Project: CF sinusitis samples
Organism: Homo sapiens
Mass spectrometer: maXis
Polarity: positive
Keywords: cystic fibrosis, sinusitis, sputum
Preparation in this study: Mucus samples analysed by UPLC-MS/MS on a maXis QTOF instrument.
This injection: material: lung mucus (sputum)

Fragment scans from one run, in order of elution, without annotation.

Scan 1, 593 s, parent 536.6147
very strong (over 70%): 536.6173 | medium (10 to 30%): 129.9951, 136.1101, 146.9785, 158.9615, 167.0047, 226.9445, 227.9530, 230.9435, 262.9297, 267.2588, 281.2987, 303.0948, 409.2171, 411.9473, 466.2185, 466.3303, 469.3349, 495.3039, 516.4893, 533.2725, 533.3439, 534.5617 | weak (up to 10%): 271.3183, 292.1427, 321.1336, 529.1717, 534.5969

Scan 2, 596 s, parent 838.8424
very strong (over 70%): 430.9141 | strong (30 to 70%): 226.9550, 362.9282 | medium (10 to 30%): 135.0025, 175.1335, 184.0759, 190.9240, 266.9660, 294.9398, 298.0194, 363.2980, 364.9348, 389.3977, 431.9102, 467.5473, 498.9033, 502.8666, 566.3265, 566.8885, 588.3031, 647.2146, 721.4852, 725.2444, 760.5938, 770.8259, 771.6329, 807.5615, 835.5266

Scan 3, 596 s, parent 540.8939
very strong (over 70%): 200.9541 | strong (30 to 70%): 129.9837, 135.0018, 158.9635, 267.9685, 270.9742, 271.1216, 282.2776, 336.9337, 356.2316, 375.2567, 502.5453, 537.6230 | medium (10 to 30%): 134.0192, 146.9810, 149.0560, 226.9498, 265.9654, 282.3117, 283.1175, 471.3722, 495.3348, 503.4961, 520.8223, 537.6706, 538.3353, 538.6071, 539.3008

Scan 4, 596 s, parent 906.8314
very strong (over 70%): 226.9560 | strong (30 to 70%): 216.9268, 362.9353, 430.9163, 498.9084, 566.8965, 687.4763, 769.5997, 780.7205 | medium (10 to 30%): 106.0870, 159.0340, 184.0745, 228.9607, 294.9558, 337.4015, 363.9470, 381.3145, 415.8788, 501.9254, 582.8658, 661.8017, 672.4371, 692.8301, 712.8049, 780.5388, 839.6473, 843.6312, 904.8497

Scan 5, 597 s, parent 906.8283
very strong (over 70%): 226.9481, 430.9183 | strong (30 to 70%): 498.8947 | medium (10 to 30%): 135.0025, 137.0054, 158.9613, 184.0867, 200.9534, 216.9268, 294.9413, 362.9348, 424.3472, 432.9257, 525.8167, 566.2982, 566.8934, 624.4521, 698.7412, 758.5504, 763.7695, 776.5887, 780.8817, 781.5350, 784.0438, 802.7896, 805.7414, 848.5402, 902.5883

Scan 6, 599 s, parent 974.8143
very strong (over 70%): 362.9327, 428.9430, 498.9072, 566.8834, 665.2878 | strong (30 to 70%): 226.9539, 330.2527, 347.1363, 404.9207, 412.8647, 430.9074, 434.9323, 437.2097, 524.8679, 566.8334, 634.8743, 685.5261, 698.2468, 702.8575, 753.7702, 783.2416, 788.7095, 806.5607, 807.7085, 823.6462, 831.7422, 835.6959, 879.4498

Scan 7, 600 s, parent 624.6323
very strong (over 70%): 226.9509, 624.6271 | strong (30 to 70%): 129.9903, 216.9220, 311.2896, 340.3584 | medium (10 to 30%): 146.9858, 158.9602, 200.9521, 218.9195, 218.9659, 219.0925, 240.9209, 256.9615, 265.9641, 285.1101, 294.9558, 297.1303, 312.8846, 325.2050, 332.8873, 341.3611, 349.9340, 380.8250, 393.2717, 487.0382, 517.4803, 614.8018

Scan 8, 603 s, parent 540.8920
very strong (over 70%): 200.9529 | medium (10 to 30%): 129.9892, 135.0023, 135.0533, 158.9624, 223.0636, 226.9535, 243.9483, 247.0949, 255.1495, 270.9807, 271.9940, 309.1711, 320.8626, 403.0446, 408.8911, 420.8655, 468.8952, 494.7681, 521.5674, 537.6129, 538.4138, 538.6110, 539.2546 | weak (up to 10%): 177.0508, 265.9752, 282.9199, 501.3548

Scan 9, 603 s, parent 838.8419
very strong (over 70%): 430.9170 | strong (30 to 70%): 226.9563, 242.9299, 362.9294, 431.9199, 498.8985, 566.8934, 567.8867, 569.8082, 630.3943, 634.8750, 835.5270 | medium (10 to 30%): 229.1414, 270.9768, 294.9491, 305.1703, 568.8935, 636.8116, 644.8018, 702.8707, 704.6246, 740.7461, 748.4413, 762.6974, 770.8812, 773.2037, 797.3516, 835.5428

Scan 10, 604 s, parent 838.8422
very strong (over 70%): 226.9526, 430.9213 | strong (30 to 70%): 362.9278 | medium (10 to 30%): 90.9773, 98.9169, 135.0025, 216.9180, 228.9577, 288.7848, 298.0229, 363.0818, 363.9318, 440.2528, 476.9061, 491.9169, 498.9107, 499.8854, 566.9029, 624.2383, 651.5425, 666.7722, 769.5942, 769.6329, 774.5353, 782.5622, 835.5751, 836.0123, 836.6815

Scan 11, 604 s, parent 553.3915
very strong (over 70%): 313.1813, 550.6322 | strong (30 to 70%): 329.1830, 510.8195, 551.6429 | medium (10 to 30%): 158.9638, 200.9578, 202.9545, 226.9542, 263.1968, 265.9784, 269.1133, 311.2989, 315.1734, 336.9373, 353.2703, 354.8581, 358.2553, 400.8461, 434.8824, 438.3715, 457.1104, 482.8047, 514.7900, 540.7715, 549.6426, 551.3590, 553.3886

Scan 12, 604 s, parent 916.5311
very strong (over 70%): 226.9542 | strong (30 to 70%): 129.9880, 721.4791, 754.8032, 780.5590, 781.5831, 783.5739 | medium (10 to 30%): 158.9638, 193.0888, 265.9557, 307.1448, 404.9207, 415.2743, 448.9435, 467.5344, 503.9785, 505.8698, 506.8554, 516.9190, 599.8771, 687.4658, 749.2909, 753.2348, 766.8748, 782.5634, 806.5664, 832.7527, 862.7797

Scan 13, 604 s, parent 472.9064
very strong (over 70%): 135.0058, 200.9548 | strong (30 to 70%): 90.9754, 198.9737, 259.1387, 279.1199, 340.1304, 471.3309, 471.3598 | medium (10 to 30%): 158.9588, 240.1554, 270.9774, 313.8710, 329.1685, 337.0945, 352.9636, 359.1826, 403.1925, 417.1908, 425.3029, 425.3604, 468.3739, 470.3918, 470.4221, 471.2642 | weak (up to 10%): 148.1099, 248.8122

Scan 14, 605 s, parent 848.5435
very strong (over 70%): 780.5466 | strong (30 to 70%): 184.0740, 226.9513, 781.5615 | medium (10 to 30%): 81.9314, 158.9604, 200.9516, 201.0001, 270.9971, 333.9411, 378.9205, 447.9067, 466.8849, 506.9047, 598.4957, 616.7871, 626.7917, 632.7801, 669.7664, 721.4786, 724.4943, 725.5714, 737.7916, 780.6426, 782.5391, 782.5751, 789.4977, 846.6918

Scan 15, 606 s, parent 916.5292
very strong (over 70%): 780.5457 | strong (30 to 70%): 375.9395, 498.9158, 781.5636, 782.5637 | medium (10 to 30%): 135.0002, 146.9785, 200.9503, 226.9557, 294.9490, 308.0453, 352.8813, 375.1604, 404.9127, 420.8940, 430.9238, 437.1972, 472.9160, 548.8264, 573.8487, 582.8707, 586.4461, 599.4872, 624.8003, 691.8090, 848.5264, 852.5974, 916.5251

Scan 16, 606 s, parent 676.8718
very strong (over 70%): 184.0762, 200.9532 | strong (30 to 70%): 270.9792, 336.9263 | medium (10 to 30%): 135.0025, 158.9640, 164.1443, 185.0790, 226.9530, 227.9590, 265.9601, 294.9490, 310.1237, 315.1487, 336.9739, 362.9350, 404.9157, 412.8323, 466.5463, 504.8680, 515.3636, 521.2227, 542.9072, 544.8566, 574.3923, 661.4689, 673.4232, 673.5316

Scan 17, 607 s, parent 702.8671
very strong (over 70%): 226.9534 | strong (30 to 70%): 362.9328 | medium (10 to 30%): 158.9661, 184.0758, 284.2919, 294.9383 | weak (up to 10%): 93.0717, 139.1147, 227.9649, 265.0995, 267.9816, 293.9996, 302.3019, 337.2759, 364.2652, 367.8949, 430.9364, 460.1749, 502.8845, 515.2552, 522.5284, 540.5263, 542.5363, 559.5102, 560.5019, 562.5392, 660.2820, 700.7312

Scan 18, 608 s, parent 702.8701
very strong (over 70%): 226.9518 | medium (10 to 30%): 158.9641, 184.0740, 227.9551, 294.9411, 337.2840, 362.9290 | weak (up to 10%): 107.0835, 129.9880, 149.1338, 150.1295, 206.9319, 218.9305, 263.1266, 310.9217, 338.2765, 365.2695, 368.4028, 396.8952, 480.5596, 498.9069, 522.8226, 535.3058, 559.4988, 569.3570, 636.3044, 700.4106, 700.9841

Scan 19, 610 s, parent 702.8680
very strong (over 70%): 226.9527 | strong (30 to 70%): 362.9289 | medium (10 to 30%): 158.9643, 184.0743, 337.2753, 430.9156, 569.3837 | weak (up to 10%): 159.0416, 164.0066, 263.2331, 265.9590, 279.2097, 279.2529, 283.2816, 294.9451, 296.9965, 307.1413, 338.2749, 365.2668, 522.5327, 522.8226, 540.7577, 559.5082, 603.9151, 611.5737, 624.4720, 668.8499, 670.4619

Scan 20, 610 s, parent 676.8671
very strong (over 70%): 200.9524 | strong (30 to 70%): 184.0701, 226.9534, 336.9274 | medium (10 to 30%): 129.9857, 186.2043, 216.9297, 226.9955, 251.1281, 265.9644, 270.9752, 294.9379, 309.2812, 311.2603, 322.8657, 337.9281, 396.8754, 404.9156, 453.8865, 492.4776, 501.3236, 543.2551, 544.2435, 545.4839, 546.3860, 608.1187, 616.4758, 643.4178

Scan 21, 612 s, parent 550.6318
very strong (over 70%): 550.6314 | medium (10 to 30%): 158.9648, 200.9521, 216.9268, 230.9270, 266.1407, 276.9331, 301.1990, 308.9087, 322.8585, 331.1937, 390.8482, 435.2477, 481.2535, 540.8040, 548.5980, 549.0969 | weak (up to 10%): 144.9300, 162.9379, 226.2525, 233.2053, 270.2834, 279.1598, 282.3144, 313.1839, 352.0518, 354.9293, 378.9011

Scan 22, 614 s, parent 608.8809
very strong (over 70%): 200.9550 | strong (30 to 70%): 226.9548 | medium (10 to 30%): 135.0058, 158.9675, 175.0308, 197.1196, 228.9517, 230.9314, 250.1073, 264.9829, 265.9631, 266.9953, 270.9781, 285.2882, 310.9420, 336.9330, 587.3284, 605.4459 | weak (up to 10%): 211.0548, 269.0121, 391.1630, 398.8801, 461.2172, 483.8548, 510.8645, 590.5692, 606.3483, 606.4012

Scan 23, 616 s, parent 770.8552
very strong (over 70%): 226.9523 | strong (30 to 70%): 184.0730, 362.9297, 430.9172 | medium (10 to 30%): 150.1274, 158.9658, 164.0117, 227.9590, 294.9387, 313.2719, 573.8439, 618.8004, 731.5046, 768.5704 | weak (up to 10%): 146.9785, 151.1310, 183.9733, 216.9274, 276.9364, 296.9450, 347.0176, 498.9139, 540.9058, 604.5217, 615.4730, 634.5185, 704.6137, 768.6127

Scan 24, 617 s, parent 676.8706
very strong (over 70%): 200.9528 | strong (30 to 70%): 158.9656, 184.0778, 226.9544, 268.9664, 336.9296, 337.9281 | medium (10 to 30%): 185.0790, 197.9743, 215.9927, 217.1174, 223.1320, 263.2654, 265.9601, 268.9419, 270.9758, 296.9828, 327.1352, 330.2563, 432.0689, 446.3959, 502.8800, 506.4388, 574.4496, 602.7956, 606.8090, 624.8215, 653.7778

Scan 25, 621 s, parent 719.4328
very strong (over 70%): 719.4338 | medium (10 to 30%): 226.9495 | weak (up to 10%): 158.9580, 184.0712, 200.9566, 216.9268, 239.9684, 243.9453, 261.2575, 279.1565, 294.9394, 339.2941, 362.9261, 363.2525, 381.3083, 381.9483, 386.2466, 416.8738, 430.9403, 444.8876, 447.9078, 466.5366, 470.8377, 558.8022, 565.8010, 577.5149, 647.5769, 716.2789

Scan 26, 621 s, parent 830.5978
very strong (over 70%): 150.1288, 184.0749 | strong (30 to 70%): 226.9538, 488.9043 | medium (10 to 30%): 122.0532, 135.0025, 151.1252, 158.9638, 216.9281, 322.2401, 340.0533, 352.8991, 353.9214, 362.9249, 420.8807, 421.8930, 422.8643, 450.9910, 491.9522, 521.3901, 556.8657, 586.7883, 613.8448, 636.3345, 760.4785, 776.8105, 786.5368, 828.6768

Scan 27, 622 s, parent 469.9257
very strong (over 70%): 129.9895 | strong (30 to 70%): 197.9783 | medium (10 to 30%): 116.0494, 123.1153, 132.9637, 158.9638, 162.9429, 172.1151, 193.0750, 194.0884, 200.9512, 226.9595, 236.7901, 237.1148, 262.1107, 265.9687, 266.9530, 276.2711, 338.9422, 371.1697, 397.3712, 399.3095, 409.3057, 451.3207, 467.2633, 467.5446, 468.4041 | weak (up to 10%): 466.9795

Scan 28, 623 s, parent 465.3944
very strong (over 70%): 135.0025, 140.9612, 158.9682, 192.9948, 226.9625, 367.1852, 368.3531 | strong (30 to 70%): 237.1025, 242.9112, 349.2642, 358.2855, 365.1896, 385.1717, 403.1925, 409.1930, 463.2410, 463.3078, 463.5023 | medium (10 to 30%): 90.9735

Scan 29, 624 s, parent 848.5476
very strong (over 70%): 780.5580 | strong (30 to 70%): 184.0705, 226.9569, 721.4765, 782.5349, 782.5806 | medium (10 to 30%): 198.9625, 265.9635, 294.9422, 295.1575, 370.8746, 372.1443, 422.8930, 437.1733, 515.9014, 557.0394, 570.8539, 598.2794, 634.8093, 658.7691, 670.7608, 684.8384, 718.8431, 745.8900, 781.5625, 781.5723, 783.6204, 845.3893

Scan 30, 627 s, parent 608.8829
very strong (over 70%): 200.9528 | strong (30 to 70%): 226.9519 | medium (10 to 30%): 123.1153, 129.9871, 131.0909, 135.0067, 158.9689, 159.9665, 227.9590, 236.9861, 250.9200, 265.9460, 265.9784, 266.9563, 270.9783, 278.1399, 282.2809, 289.0960, 298.3012, 298.9134, 317.2012, 336.9304, 379.1801, 467.8572, 496.3985, 552.5720, 567.4448, 577.3964

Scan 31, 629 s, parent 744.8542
very strong (over 70%): 336.9270, 469.9289, 472.9049 | strong (30 to 70%): 135.0048, 158.9655, 184.0840, 200.9521, 226.9522, 252.9702, 265.9634, 294.9343, 333.9557, 401.9496, 402.9367, 404.9220, 406.9787, 473.9016, 480.5450, 540.8945, 541.8875, 560.7941, 610.8702, 643.7965, 679.4689, 704.2390, 741.5728, 742.5325 | medium (10 to 30%): 630.7891

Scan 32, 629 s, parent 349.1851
very strong (over 70%): 124.9995, 234.9653, 261.1417, 331.1828, 347.2661 | strong (30 to 70%): 137.1196, 195.0490, 216.0454 | medium (10 to 30%): 288.1628

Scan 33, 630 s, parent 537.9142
very strong (over 70%): 200.9540 | strong (30 to 70%): 129.9897, 158.9698, 197.9727, 299.0597 | medium (10 to 30%): 129.0029, 150.1319, 221.9711, 225.0626, 265.9617, 269.0708, 294.1156, 294.2078, 322.8657, 325.0974, 326.9660, 329.9670, 332.8873, 366.8916, 400.2964, 403.1645, 408.8951, 420.8552, 464.8916, 466.0338, 498.2892, 535.4900, 536.3101

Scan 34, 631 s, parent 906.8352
very strong (over 70%): 362.9295, 430.9187 | strong (30 to 70%): 226.9530, 294.9353, 498.9049, 566.8979, 771.7655 | medium (10 to 30%): 158.9622, 160.0446, 231.0645, 232.9197, 249.1671, 284.9052, 362.8544, 383.1082, 469.9603, 482.0528, 562.8319, 568.8917, 610.7472, 624.7356, 678.7791, 703.8640, 718.6138, 725.5500, 794.3423, 816.7723, 903.5714

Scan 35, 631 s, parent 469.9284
very strong (over 70%): 129.9876 | strong (30 to 70%): 150.1417, 158.9664, 468.3868 | medium (10 to 30%): 111.0092, 130.0674, 130.9906, 150.1222, 175.1493, 195.0990, 197.9751, 200.9465, 221.9699, 226.9505, 240.9054, 265.9622, 268.0663, 290.1527, 385.1678, 405.2211, 408.3842, 420.8573, 423.2041, 450.1967, 467.2246, 467.5527 | weak (up to 10%): 160.9573, 441.4897

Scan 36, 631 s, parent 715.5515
very strong (over 70%): 647.5672, 648.5688 | strong (30 to 70%): 226.9521, 649.5633 | medium (10 to 30%): 158.9633, 224.0605, 232.0094, 266.9953, 270.9807, 310.8987, 378.8933, 379.9245, 404.9087, 446.9019, 481.8125, 508.3351, 509.1476, 514.8848, 534.8566, 535.8354, 582.8725, 636.8116, 668.5051, 673.5057, 700.8207, 704.8623, 713.4427, 713.6766

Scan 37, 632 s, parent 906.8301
very strong (over 70%): 226.9523, 362.9282, 430.9161 | strong (30 to 70%): 498.8934 | medium (10 to 30%): 158.0192, 158.9663, 161.1164, 269.9497, 279.2263, 284.9052, 294.9466, 328.8942, 430.0690, 431.9184, 432.9174, 466.2271, 472.8900, 499.9076, 506.8420, 557.4341, 566.8998, 638.8321, 693.7471, 706.4695, 771.2570, 776.5776, 838.5058, 838.5461

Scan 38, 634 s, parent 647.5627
very strong (over 70%): 647.5596 | strong (30 to 70%): 216.9239 | medium (10 to 30%): 158.9675, 174.9544, 179.0665, 200.9503, 225.0865, 226.9504, 265.9590, 282.2675, 282.3129, 298.2806, 308.9088, 312.8775, 326.2359, 330.8497, 330.9004, 336.9310, 337.3576, 369.1786, 375.0293, 398.8921, 444.1491, 468.8737, 493.3878, 583.4233, 606.8286, 645.5398

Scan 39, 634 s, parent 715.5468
very strong (over 70%): 647.5614 | strong (30 to 70%): 226.9546, 648.5610 | medium (10 to 30%): 158.9725, 289.1434, 443.9245, 466.8641, 510.3743, 527.2460, 534.8593, 618.3104, 624.8351 | weak (up to 10%): 216.1507, 242.9205, 270.9774, 310.9128, 381.3145, 401.9267, 511.9267, 512.8682, 515.0881, 577.5734, 602.8396, 650.5728, 650.8754, 711.6630, 712.7200, 713.5490

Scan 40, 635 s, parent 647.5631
very strong (over 70%): 647.5583 | medium (10 to 30%): 158.9654, 282.3210, 310.1622, 608.4230 | weak (up to 10%): 171.1374, 200.9534, 226.9488, 239.9796, 241.9228, 265.9557, 270.9807, 285.1874, 311.0286, 357.1524, 366.9117, 368.9034, 467.9605, 468.8823, 485.2303, 493.2331, 515.4450, 544.8751, 552.8434, 587.1210, 588.8101, 602.7418, 645.5242

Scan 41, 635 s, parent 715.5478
very strong (over 70%): 239.9673, 647.5648 | strong (30 to 70%): 226.9498, 237.1056, 242.9205, 630.8291, 648.5518 | medium (10 to 30%): 139.0748, 150.1295, 158.9639, 186.1229, 227.9620, 230.9314, 268.9501, 292.0917, 294.9442, 295.9582, 310.9181, 347.2401, 357.2126, 373.1816, 439.1719, 444.9170, 488.8474, 534.8730, 574.8503, 619.8950, 649.5543

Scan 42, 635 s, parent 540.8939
very strong (over 70%): 200.9528 | strong (30 to 70%): 135.0028, 158.9631 | medium (10 to 30%): 132.9867, 134.0169, 164.1443, 181.0480, 183.0539, 197.9752, 202.9716, 226.9528, 239.9704, 268.9435, 278.1897, 282.3210, 283.1108, 296.1602, 297.2812, 325.1584, 335.2079, 339.1475, 395.2515, 434.8990, 447.2372, 483.5352, 538.3584, 538.3939, 539.3887

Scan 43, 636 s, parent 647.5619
very strong (over 70%): 647.5624 | weak (up to 10%): 121.0614, 130.1560, 137.0614, 156.9901, 201.9577, 242.0094, 261.0967, 285.1370, 290.2511, 297.1406, 325.1476, 330.9221, 397.2363, 415.1689, 426.2475, 432.3337, 440.8293, 474.4200, 498.2715, 499.4138, 518.4496, 543.3107, 545.4700, 581.3389, 608.4078, 609.4282, 645.4560

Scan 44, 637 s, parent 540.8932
very strong (over 70%): 200.9532 | strong (30 to 70%): 158.9664, 197.9769 | medium (10 to 30%): 129.9900, 132.9660, 132.9867, 135.0039, 150.1319, 174.9623, 198.9613, 201.9557, 226.9535, 235.1331, 236.0984, 255.2925, 268.9696, 270.9774, 273.0750, 279.1233, 281.1085, 292.9359, 307.0192, 337.0725, 363.2639, 467.2676, 493.5403, 538.5871, 539.2407

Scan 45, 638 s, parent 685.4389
very strong (over 70%): 158.9644, 685.4360 | strong (30 to 70%): 138.0651, 226.9488 | medium (10 to 30%): 90.9773, 137.0544, 148.9418, 151.1285, 164.1366, 182.0832, 193.0888, 197.0805, 263.1330, 294.9319, 336.9337, 367.1890, 425.0690, 502.8845, 511.3234, 530.8486, 547.4984, 570.8016, 574.8551, 650.4235, 678.0016, 681.5456, 682.9803, 683.4297

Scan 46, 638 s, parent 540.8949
very strong (over 70%): 200.9529 | medium (10 to 30%): 129.9857, 134.0860, 135.0005, 147.9961, 149.0536, 158.9647, 175.0703, 181.0802, 191.1770, 197.0833, 205.0923, 213.1068, 226.9545, 254.2760, 265.9671, 270.9834, 276.9397, 317.2083, 341.2802, 370.1773, 382.8668, 403.3443, 425.2537, 449.2218, 479.5436, 485.3619, 538.6050

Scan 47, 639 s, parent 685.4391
very strong (over 70%): 158.9679, 685.4489 | strong (30 to 70%): 136.1356, 200.9488, 226.9545, 237.1025, 249.1568, 291.1571, 337.1164, 343.1395, 344.9409, 345.1553, 354.1012, 366.9030, 383.1628, 403.4083, 423.2000, 463.2111, 465.2178, 472.8944, 498.8847, 571.5055, 627.5294, 658.7436, 682.4135, 683.4248, 683.6411, 683.7971

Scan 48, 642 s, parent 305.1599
very strong (over 70%): 212.2367, 305.1595 | strong (30 to 70%): 92.0568, 150.1271, 203.1020, 232.2065, 237.0229 | medium (10 to 30%): 229.1023

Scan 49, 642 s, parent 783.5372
very strong (over 70%): 647.5637 | medium (10 to 30%): 184.0760, 226.9511, 336.9203, 337.1493, 362.9264, 389.3270, 597.4905, 648.5702, 649.5724, 721.4813, 780.5637, 781.5563 | weak (up to 10%): 146.9818, 150.1295, 158.9668, 216.9327, 417.2843, 430.9114, 446.9069, 501.2835, 516.8410, 608.7863, 647.6400, 716.4440, 723.4698, 779.3975, 779.4809

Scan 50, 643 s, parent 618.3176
very strong (over 70%): 333.0748, 523.2292 | strong (30 to 70%): 145.9573, 200.9505, 208.9408, 256.9966, 291.2012, 299.9155, 311.9137, 313.1768, 322.8621, 330.8859, 349.1303, 352.3656, 362.9264, 363.0743, 403.2524, 410.1356, 414.2610, 487.2623, 521.2253, 525.2509, 542.7866, 555.8329, 577.2828, 579.2726, 585.3863 | medium (10 to 30%): 122.0972

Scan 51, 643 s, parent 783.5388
very strong (over 70%): 647.5634 | strong (30 to 70%): 146.9819, 184.0735, 597.4826, 648.5634 | medium (10 to 30%): 118.1254, 129.9928, 158.9673, 160.9649, 226.9557, 270.9906, 294.9406, 308.9192, 362.9210, 372.9625, 466.8719, 479.3518, 575.5138, 582.9283, 602.8396, 625.2630, 647.7907, 649.5629, 674.8220, 721.4725, 722.4746, 780.5676, 781.5598
